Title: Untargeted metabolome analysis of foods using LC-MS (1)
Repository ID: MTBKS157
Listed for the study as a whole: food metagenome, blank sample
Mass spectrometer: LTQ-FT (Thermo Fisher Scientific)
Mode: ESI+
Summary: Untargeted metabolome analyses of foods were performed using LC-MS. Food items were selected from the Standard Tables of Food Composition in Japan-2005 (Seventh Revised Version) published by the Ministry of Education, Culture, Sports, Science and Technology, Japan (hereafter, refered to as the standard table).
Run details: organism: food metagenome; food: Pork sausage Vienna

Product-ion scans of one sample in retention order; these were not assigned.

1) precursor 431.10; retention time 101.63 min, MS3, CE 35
178.854:100 194.773:24 247.098:13 211.016:3 163.023:3

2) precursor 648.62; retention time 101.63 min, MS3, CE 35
356.455:100 384.326:64 620.531:27 577.133:12 594.681:10 578.967:6 577.793:5 602.883:5 333.277:4 290.499:4

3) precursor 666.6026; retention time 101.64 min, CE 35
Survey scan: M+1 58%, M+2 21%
648.611:100 582.345:15 308.302:6 384.361:6 336.224:5 402.257:5 620.651:4 610.672:2 382.353:1 413.656:1

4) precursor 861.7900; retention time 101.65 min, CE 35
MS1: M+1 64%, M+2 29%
373.295:100 625.542:73 843.322:36 497.303:22 643.114:17 315.322:11 391.003:11 793.474:11 825.787:10 783.509:9

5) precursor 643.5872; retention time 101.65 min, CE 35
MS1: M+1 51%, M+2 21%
625.471:100 530.373:57 462.990:31 569.381:26 381.659:22 544.393:20 607.436:19 626.250:18 558.459:17 529.370:14

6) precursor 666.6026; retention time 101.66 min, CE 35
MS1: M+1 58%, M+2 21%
648.752:100 649.696:87 582.395:67 596.526:13 308.306:13 583.426:11 621.666:10 511.380:9 620.655:7 382.353:6

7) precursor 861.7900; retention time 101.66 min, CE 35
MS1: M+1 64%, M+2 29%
373.259:100 625.837:67 374.444:43 625.097:35 844.582:26 596.233:22 390.913:21 777.391:19 553.762:18 372.305:15

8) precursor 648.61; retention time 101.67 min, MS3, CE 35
356.440:100 620.529:34 384.409:34 577.670:19 550.563:11 630.777:10 480.551:7 631.603:7 494.681:6 452.870:5

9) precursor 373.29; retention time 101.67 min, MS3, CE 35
120.702:100 333.160:86 95.033:13

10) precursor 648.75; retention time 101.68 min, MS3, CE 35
356.336:100 620.486:78 384.391:76 385.382:64 386.296:42 631.753:36 357.342:35 631.116:32 578.552:31 337.249:16

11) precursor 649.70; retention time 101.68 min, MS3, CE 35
621.583:100 357.515:96 356.281:78 560.671:62 562.583:61 481.439:47 631.686:35 369.293:34 384.350:31 553.307:29

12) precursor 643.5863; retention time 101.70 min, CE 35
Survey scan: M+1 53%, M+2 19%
625.539:100 530.409:43 463.372:39 558.205:32 382.468:26 529.430:25 626.587:17 531.512:14 573.068:12 607.307:12
